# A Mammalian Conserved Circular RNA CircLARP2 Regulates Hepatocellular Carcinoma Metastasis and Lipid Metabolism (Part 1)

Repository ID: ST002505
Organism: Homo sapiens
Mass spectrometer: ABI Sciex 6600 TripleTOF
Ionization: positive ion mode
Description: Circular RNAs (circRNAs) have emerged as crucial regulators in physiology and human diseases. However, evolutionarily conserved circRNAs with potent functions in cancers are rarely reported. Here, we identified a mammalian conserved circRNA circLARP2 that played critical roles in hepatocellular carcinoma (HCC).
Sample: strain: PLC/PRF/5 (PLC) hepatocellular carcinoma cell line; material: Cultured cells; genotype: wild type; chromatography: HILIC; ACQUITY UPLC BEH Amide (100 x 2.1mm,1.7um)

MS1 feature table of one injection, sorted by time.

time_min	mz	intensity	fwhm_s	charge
5.47	1013.942	3.4e3	8	-
5.47	931.937	3.4e3	5	-
5.47	710.960	3.4e3	6	-
5.47	797.455	3.3e3	5	-
5.47	756.453	3.2e3	5	-
5.47	1046.955	3.0e3	9	-
5.47	792.961	3.0e3	7	-
5.47	941.998	2.8e3	11	-
5.47	472.932	2.4e3	7	-
5.47	62.981	2.3e3	10	-
5.48	726.932	2.0e4	6	1
5.48	644.932	2.0e4	7	1
5.48	808.937	1.8e4	6	1
5.48	632.949	9.5e3	5	2
5.48	496.956	8.8e3	5	-
5.48	250.948	8.7e3	6	-
5.48	673.952	8.6e3	5	-
5.48	550.945	7.4e3	3	-
5.48	832.897	5.0e3	4	-
5.48	767.934	4.6e3	3	-
5.48	849.933	4.5e3	5	2
5.48	660.959	3.8e3	7	-
5.48	718.946	3.5e3	6	-
5.48	300.943	3.2e3	5	-
5.48	464.947	2.8e3	4	-
5.48	738.915	2.8e3	3	-
5.48	742.961	2.6e3	7	-
5.48	669.957	2.6e3	6	-
5.48	684.919	2.4e3	3	-
5.48	779.915	2.3e3	5	-
5.48	722.934	2.3e3	3	-
5.48	592.453	2.3e3	5	-
5.48	390.934	2.2e3	3	-
5.49	192.098	2.0e4	4	1
5.49	562.926	1.5e4	5	1
5.49	480.925	1.2e4	5	-
5.49	398.921	7.7e3	5	-
5.49	578.958	7.1e3	5	-
5.49	414.952	6.1e3	5	-
5.49	546.954	5.8e3	5	-
5.49	308.933	5.7e3	6	-
5.49	685.930	5.4e3	5	-
5.49	668.889	5.4e3	3	-
5.49	603.927	4.7e3	5	-
5.49	521.927	4.3e3	4	-
5.49	636.943	3.5e3	5	-
5.49	914.901	3.5e3	4	-
5.49	628.955	3.3e3	6	-
5.49	996.901	3.2e3	4	-
5.49	681.936	3.0e3	3	-
5.49	697.914	2.7e3	3	-
5.49	468.947	2.7e3	5	-
5.49	574.910	2.6e3	3	-
5.49	861.922	2.5e3	3	-
5.49	820.916	2.5e3	3	-
5.49	438.914	2.4e3	3	-
5.49	1160.908	2.3e3	6	-
5.51	316.919	7.0e3	6	-
5.51	144.926	6.9e3	6	-
5.51	120.965	5.9e3	13	-
5.51	472.939	2.8e3	6	-
5.51	586.884	2.8e3	3	-
5.51	301.139	2.7e3	10	-
5.51	615.909	2.6e3	4	-
5.51	153.989	2.6e3	4	-
5.51	291.096	2.3e3	3	-
5.51	242.963	2.2e3	5	-
5.52	313.999	1.3e4	2	-
5.52	615.070	2.9e3	4	-
5.52	247.103	2.3e3	4	-
5.53	343.025	1.4e4	2	-
5.53	631.108	1.4e4	2	-
5.53	491.055	1.0e4	2	-
5.53	149.991	1.0e4	3	-
5.53	403.987	9.9e3	3	-
5.53	485.990	9.2e3	3	-
5.53	340.038	8.6e3	4	-
5.53	380.026	7.1e3	3	-
5.53	420.983	6.4e3	3	-
5.53	170.117	6.3e3	5	-
5.53	655.063	4.9e3	4	-
5.53	225.121	3.3e3	4	-
5.53	123.055	2.5e3	6	-
5.54	549.109	1.6e4	2	1
5.54	256.013	1.6e4	4	-
5.54	660.137	1.4e4	2	1
5.54	438.079	1.4e4	2	-
5.54	409.052	6.5e3	3	-
5.54	174.012	4.6e3	5	-
5.54	771.163	4.6e3	2	-
5.54	278.963	3.5e3	3	-
5.54	261.020	3.5e3	5	-
5.54	142.947	2.7e3	3	-
5.54	560.072	2.5e3	3	-
5.54	584.994	2.5e3	7	-
5.56	731.182	2.0e4	3	-
5.56	551.145	1.9e4	4	-
5.56	396.067	1.3e4	4	-
5.56	368.006	1.3e4	3	-
5.56	414.069	1.0e4	2	-
